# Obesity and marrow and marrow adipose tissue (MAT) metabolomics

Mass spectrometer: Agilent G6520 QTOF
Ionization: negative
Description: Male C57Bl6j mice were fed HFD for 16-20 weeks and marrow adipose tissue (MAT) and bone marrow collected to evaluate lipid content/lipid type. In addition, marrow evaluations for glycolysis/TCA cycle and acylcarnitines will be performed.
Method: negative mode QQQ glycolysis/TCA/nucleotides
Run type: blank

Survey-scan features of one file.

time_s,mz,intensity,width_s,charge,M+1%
484,364.890,9.9e2,11,-,-
484,292.893,8.5e2,49,-,-
486,227.202,1.3e3,199,-,-
487,234.923,8.5e2,51,-,-
488,249.032,2.2e3,14,-,-
489,269.247,8.7e2,17,-,-
490,253.218,1.6e3,161,-,-
490,112.051,8.4e2,44,-,-
491,128.035,4.6e3,308,-,-
498,325.020,1.6e3,94,-,-
498,282.253,1.3e3,221,-,-
501,303.234,9.0e2,37,-,-
502,249.033,2.1e3,77,-,-
502,292.891,8.6e2,29,-,-
506,233.925,9.8e2,24,-,-
514,269.247,8.4e2,20,-,-
532,274.052,9.4e2,72,-,-
579,303.232,8.9e2,22,-,-
580,269.249,9.2e2,80,-,-
580,280.236,8.5e2,9,-,-
584,327.018,9.3e2,37,-,-
587,249.035,2.2e3,25,-,-
587,130.087,1.0e3,12,-,-
587,280.238,8.5e2,38,-,-
588,274.053,1.2e3,27,-,-
589,253.218,1.6e3,23,-,-
590,253.219,1.2e3,9,-,-
590,116.072,1.2e3,23,-,-
593,279.234,3.3e3,470,-,-
601,277.145,1.4e3,147,-,-
602,303.234,8.6e2,27,-,-
606,215.033,3.2e3,5,-,-
607,955.976,2.3e3,3,-,-
607,268.802,1.7e3,6,-,-
607,270.799,1.3e3,4,-,-
607,585.344,1.2e3,14,1,51
607,266.805,1.1e3,7,-,-
607,152.884,1.0e3,12,-,-
607,94.925,1.0e3,11,-,-
608,421.228,1.9e3,6,-,-
608,621.323,1.2e3,11,-,-
608,92.928,1.1e3,34,-,-
609,248.046,1.0e3,22,-,-
609,199.805,8.7e2,8,-,-
610,339.035,1.4e3,106,-,-
613,207.070,2.3e3,193,-,-
614,327.018,1.6e3,118,-,-
616,268.903,8.5e2,24,-,-
620,234.925,1.3e3,8,-,-
621,247.042,6.0e3,203,-,-
621,292.893,1.3e3,58,-,-
622,249.975,1.8e3,51,-,-
622,336.899,8.5e2,32,-,-
627,364.891,1.3e3,29,-,-
634,311.173,8.5e2,6,-,-
640,164.836,1.2e3,8,-,-
640,585.346,8.9e2,21,-,-
645,287.912,1.1e3,73,-,-
645,336.898,9.1e2,6,-,-
649,329.093,1.0e3,39,-,-
652,258.922,1.5e3,138,-,-
653,461.270,1.0e3,33,-,-
654,233.925,1.5e3,63,-,-
656,175.044,4.2e3,262,-,-
656,195.811,1.5e3,63,-,-
657,325.020,3.2e3,468,-,-
657,274.053,1.8e3,157,-,-
659,248.045,1.2e3,35,-,-
662,489.281,8.7e2,26,-,-
662,136.891,8.5e2,68,-,-
663,248.043,1.0e3,19,-,-
669,316.064,1.0e3,31,-,-
670,141.017,9.1e2,81,-,-
671,284.269,1.4e3,53,-,-
679,154.947,1.5e3,66,-,-
679,325.184,8.7e2,22,-,-
682,284.267,1.5e3,50,-,-
682,327.021,1.2e3,8,-,-
683,292.893,1.2e3,38,-,-
686,345.091,1.4e3,96,-,-
687,489.273,1.0e3,16,-,-
690,59.015,1.2e3,13,-,-
696,336.899,9.5e2,68,-,-
699,249.976,2.1e3,73,-,-
706,284.270,1.3e3,15,-,-
712,345.091,1.6e3,70,-,-
712,472.245,8.4e2,26,-,-
713,256.237,1.3e3,49,-,-
714,134.895,1.8e3,254,-,-
714,248.044,1.2e3,25,-,-
723,339.033,1.3e3,9,-,-
725,284.270,1.1e3,8,-,-
725,336.898,9.8e2,22,-,-
727,503.276,8.7e2,38,1,45
733,284.267,1.1e3,15,-,-
739,234.923,2.1e3,87,-,-
749,256.236,1.2e3,16,-,-
754,227.202,8.4e2,29,-,-
755,256.239,1.3e3,5,-,-
756,258.924,1.0e3,5,-,-
760,258.922,1.1e3,7,-,-
763,119.034,8.7e2,22,-,-
765,194.906,8.6e2,37,-,-
766,348.874,8.5e2,21,-,-
767,268.902,1.4e3,199,-,-
767,258.925,9.1e2,11,-,-
770,274.053,1.6e3,146,-,-
772,501.264,8.8e2,14,-,-
777,503.277,1.0e3,77,-,-
779,345.092,1.5e3,60,-,-
783,59.014,1.3e3,4,-,-
786,209.935,8.4e2,57,-,-
789,339.036,1.4e3,152,-,-
789,488.279,8.8e2,33,-,-
791,463.271,8.9e2,59,-,-
798,470.257,1.2e3,161,-,-
798,370.870,9.3e2,77,-,-
799,284.269,1.4e3,129,-,-
803,336.900,1.1e3,88,-,-
815,529.292,9.0e2,78,-,-
816,199.805,1.3e3,127,-,-
820,59.015,1.8e3,5,-,-
821,256.238,1.6e3,113,-,-
821,421.223,9.4e2,11,-,-
828,287.912,1.6e3,192,-,-
832,306.072,8.8e2,11,-,-
834,515.283,9.2e2,42,-,-
836,327.018,1.6e3,189,-,-
836,194.907,9.0e2,48,-,-
838,197.808,2.5e3,402,-,-
838,279.234,1.6e3,80,-,-
839,174.955,1.1e3,119,-,-
841,284.266,1.1e3,9,-,-
843,488.282,9.8e2,48,-,-
845,501.266,1.1e3,104,-,-
847,345.090,1.3e3,33,-,-
847,515.286,8.9e2,25,-,-
851,444.241,8.6e2,70,-,-
851,472.249,8.6e2,39,-,-
853,529.290,1.0e3,30,-,-
854,306.076,9.8e2,22,-,-
855,310.904,2.0e3,137,1,30
863,348.873,1.0e3,91,-,-
864,170.833,3.5e3,7,-,-
864,168.837,2.2e3,7,-,-
864,343.997,1.9e3,8,-,-
864,191.021,1.6e3,10,-,-
864,471.943,1.2e3,8,-,-
865,174.832,1.5e3,9,-,-
865,92.928,9.1e2,11,-,-
866,164.836,1.7e3,32,-,-
866,339.038,1.1e3,11,-,-
870,279.235,9.7e2,11,-,-
874,248.974,8.5e4,492,-,-
874,162.839,5.4e3,31,-,-
874,170.833,3.4e3,6,-,-
874,172.832,3.0e3,5,-,-
874,168.836,2.1e3,4,-,-
874,257.937,1.7e3,7,-,-
874,471.944,1.5e3,6,-,-
874,329.025,9.7e2,9,-,-
874,124.007,9.3e2,12,-,-
875,331.104,8.6e2,74,-,-
876,513.296,8.9e2,27,-,-
879,160.842,5.4e3,108,-,-
879,249.976,2.9e3,362,-,-
879,59.014,1.6e3,7,-,-
879,343.996,1.5e3,5,-,-
879,191.021,1.4e3,13,-,-
883,174.834,8.5e2,7,-,-
886,199.805,1.4e3,145,-,-
889,256.236,1.0e3,12,-,-
894,170.832,1.7e3,4,-,-
894,343.995,1.1e3,7,-,-
895,311.905,8.7e2,12,-,-
896,256.238,1.4e3,53,-,-
905,529.291,9.1e2,38,-,-
906,268.899,1.1e3,11,-,-
907,257.936,9.9e2,20,-,-
908,174.834,9.5e2,6,-,-
910,329.089,8.7e2,16,-,-
911,327.015,1.0e3,11,-,-
914,172.834,1.4e3,14,-,-
919,501.261,1.1e3,7,-,-
922,306.077,1.5e3,59,-,-
926,339.035,1.3e3,90,-,-
928,515.289,9.7e2,15,-,-
930,59.014,1.6e3,5,-,-
932,515.282,1.1e3,54,-,-
935,470.258,1.5e3,275,-,-
936,312.906,1.3e3,169,-,-
939,343.996,8.7e2,13,-,-
940,257.935,1.1e3,12,-,-
940,191.020,9.4e2,24,-,-
946,503.277,1.4e3,141,-,-
948,472.251,9.5e2,108,-,-
948,529.292,9.4e2,74,-,-
949,327.018,1.4e3,101,-,-
953,463.268,1.2e3,100,-,-
955,309.102,1.8e3,46,-,-
955,312.905,1.2e3,14,-,-
955,462.270,1.2e3,35,-,-
955,306.077,1.0e3,67,-,-
956,195.811,2.1e3,329,-,-
956,396.866,1.2e3,52,-,-
958,348.873,1.2e3,79,-,-
958,329.030,1.0e3,35,-,-
964,339.037,1.2e3,10,-,-
967,503.275,1.5e3,18,-,-
968,444.242,9.5e2,78,-,-
969,274.053,1.1e3,72,-,-
972,312.909,1.2e3,18,-,-
974,257.933,8.6e2,46,-,-
975,501.268,1.2e3,91,-,-
978,339.036,1.3e3,18,-,-
986,238.979,9.3e2,38,-,-
986,290.906,8.4e2,18,-,-
991,134.894,1.4e3,100,-,-
991,198.956,1.1e3,43,-,-
991,339.033,8.6e2,8,-,-
998,348.873,9.8e2,15,-,-
1002,315.043,5.7e3,19,-,-
1005,59.015,3.5e3,5,-,-
1006,316.055,9.5e2,24,-,-
1007,529.293,1.1e3,43,-,-
1008,258.923,2.3e3,121,-,-
1008,134.895,1.2e3,31,-,-
1011,291.087,1.8e3,29,-,-
1011,188.982,1.5e3,33,-,-
1011,284.269,1.0e3,60,-,-
1011,530.320,9.2e2,71,-,-
1012,329.032,4.1e3,12,-,-
1014,515.285,1.2e3,65,-,-
1015,327.017,1.3e3,81,-,-
1016,194.906,8.8e2,89,-,-
1016,505.280,8.4e2,11,-,-
1019,339.034,8.7e2,5,-,-
1021,187.097,1.3e3,9,-,-
1022,530.321,8.9e2,37,-,-
1023,289.910,9.5e2,47,-,-
1024,344.006,1.5e3,16,-,-
1025,312.906,1.4e3,51,-,-
1027,59.014,3.6e3,5,-,-
1029,187.099,1.8e3,22,-,-
1029,145.051,1.1e3,23,-,-
1030,490.281,8.4e2,44,-,-
1031,313.055,2.0e3,38,-,-
1036,306.076,9.1e2,36,-,-
1037,257.930,8.9e2,30,-,-
1038,59.014,3.5e3,4,-,-
1038,488.288,1.4e3,10,-,-
1038,290.908,8.8e2,55,-,-
1038,529.295,9.0e2,19,-,-
1040,311.905,1.0e3,21,-,-
1041,209.933,9.4e2,13,-,-
1044,207.070,1.6e3,370,-,-
1045,515.285,1.0e3,55,-,-
1046,138.976,9.0e2,7,-,-
1047,504.303,8.6e2,9,-,-
1048,287.913,2.1e3,85,-,-
1048,462.271,1.3e3,79,-,-
1048,348.875,9.1e2,45,-,-
1049,513.301,9.1e2,19,-,-
1050,173.958,1.0e3,83,-,-
1051,311.902,8.9e2,4,-,-
1055,366.889,2.1e3,107,-,-
1055,346.880,1.4e3,16,-,-
1057,501.271,1.3e3,16,-,-
1057,174.956,1.1e3,90,-,-
1058,59.014,3.2e3,7,-,-
1058,339.035,1.0e3,39,-,-
1058,270.900,8.7e2,11,-,-
1060,505.283,8.9e2,32,-,-
1061,513.296,1.1e3,51,-,-
1062,515.292,1.0e3,11,-,-
1062,490.279,8.7e2,18,-,-
1063,504.295,9.4e2,71,-,-
1063,529.287,9.3e2,7,-,-
1064,345.092,1.2e3,73,-,-
1064,306.076,1.0e3,18,-,-
1066,289.910,1.1e3,25,-,-
1066,290.906,1.0e3,7,-,-
1066,365.891,9.9e2,100,-,-
1067,288.911,6.4e3,154,-,-
1067,293.892,1.1e3,80,-,-
1067,134.896,1.0e3,13,-,-
1067,164.835,9.5e2,44,-,-
1068,327.022,8.6e2,11,-,-
1073,309.102,1.1e3,17,-,-
1074,366.902,1.9e3,9,1,25
1075,396.867,1.5e3,91,-,-
1075,348.904,8.8e2,9,-,-
1076,188.982,8.7e2,9,-,-
1077,259.024,1.4e3,16,-,-
1077,289.921,9.5e2,5,-,-
1078,407.285,1.2e3,8,-,-
1078,515.290,8.7e2,5,-,-
1079,270.932,1.2e3,11,-,-
1080,490.288,9.0e2,7,-,-
1081,270.934,1.5e3,13,-,-
1082,198.955,1.3e3,39,-,-
1082,168.989,8.4e2,5,-,-
1083,366.908,2.1e3,6,-,-
1086,396.865,1.3e3,11,-,-
1089,365.890,1.2e3,7,-,-
1089,164.836,1.0e3,82,-,-
1089,504.293,8.6e2,5,-,-
1090,59.014,3.1e3,11,-,-
1092,490.286,9.1e2,13,-,-
1095,345.091,1.2e3,69,-,-
1097,256.237,1.4e3,130,-,-
1097,290.909,9.2e2,25,-,-
1098,352.860,1.2e3,28,-,-
1099,270.899,1.1e3,9,-,-
1099,530.320,1.1e3,154,-,-
1099,517.279,9.5e2,44,-,-
1100,165.020,1.6e3,15,-,-
1100,529.293,9.8e2,86,-,-
1101,433.297,1.8e3,250,-,-
1102,346.062,8.4e2,6,-,-
1103,513.297,1.1e3,89,1,49
1104,59.014,4.6e3,4,-,-
1105,121.030,1.5e3,16,-,-
1106,274.053,9.5e2,37,-,-
1107,635.358,8.5e2,145,-,-
1108,444.243,1.3e3,86,-,-
1108,515.288,1.1e3,86,-,-
1113,501.268,1.5e3,246,-,-
1114,339.032,8.9e2,8,-,-
1114,490.282,8.5e2,36,-,-
1116,290.909,9.9e2,47,-,-
1117,59.014,1.9e3,4,-,-
1117,313.055,9.6e2,10,-,-
1117,345.093,8.9e2,9,-,-
1118,270.900,1.0e3,31,-,-
1118,289.913,9.2e2,7,-,-
1123,313.055,1.2e3,53,-,-
1123,348.877,1.0e3,51,-,-
1125,504.291,9.4e2,23,-,-
1126,352.858,1.1e3,24,-,-
1127,59.014,4.1e3,5,-,-
1129,198.957,1.0e3,38,-,-
1130,294.889,8.8e2,16,-,-
1131,337.899,8.7e2,116,-,-
1132,503.278,2.1e3,363,-,-
1133,284.269,1.2e3,224,-,-
1134,504.299,1.1e3,34,-,-
1134,274.053,1.0e3,43,-,-
1135,209.935,1.2e3,144,-,-
1136,291.086,9.4e2,18,-,-
1137,59.014,3.4e3,5,-,-
1137,418.231,8.8e2,14,-,-
1140,199.805,9.7e2,77,-,-
1142,294.891,1.1e3,34,-,-
1144,289.911,1.2e3,32,-,-
1144,311.906,1.2e3,47,-,-
1149,309.099,8.7e2,12,-,-
1150,234.923,3.9e3,219,-,-
1151,174.952,2.9e3,31,-,-
1151,287.913,2.8e3,144,-,-
1153,335.904,9.8e2,33,-,-
1155,529.295,9.4e2,90,-,-
1157,199.806,9.9e2,33,-,-
1157,352.860,9.6e2,41,-,-
1157,505.279,9.4e2,23,-,-
1159,338.895,8.5e2,41,-,-
1161,312.906,2.1e3,135,-,-
1162,134.895,1.8e3,23,-,-
1162,272.885,1.2e3,17,-,-
1162,270.902,9.0e2,36,-,-
1164,488.285,2.0e3,199,-,-
1164,504.297,1.0e3,47,-,-
1165,59.015,4.0e3,7,-,-
1165,194.907,1.8e3,25,-,-
1169,515.285,9.4e2,7,-,-
1170,347.043,1.3e3,12,-,-
1171,289.911,1.4e3,74,-,-
1172,291.085,3.7e4,8,1,12
1173,313.065,2.8e3,8,1,17
1178,59.015,3.8e3,5,-,-
1178,327.020,1.0e3,4,-,-
1181,290.906,9.4e2,24,-,-
1181,330.923,8.9e2,46,-,-
1182,311.905,1.4e3,57,-,-
1186,268.902,1.8e3,301,-,-
1188,279.234,1.7e3,122,-,-
1188,290.910,9.2e2,29,-,-
1189,210.933,4.1e3,305,-,-
1190,294.891,1.1e3,31,-,-
1191,473.276,9.6e2,23,-,-
1192,197.808,1.6e3,90,-,-
1193,364.890,5.0e3,366,-,-
1194,291.088,1.7e3,5,-,-
1194,490.287,9.9e2,13,-,-
1194,345.091,9.5e2,50,-,-
1195,195.811,1.4e3,82,-,-
1195,249.977,1.1e3,5,-,-
1196,470.259,1.1e3,29,-,-
1197,59.014,6.5e3,4,-,-
1201,289.909,1.2e3,7,-,-
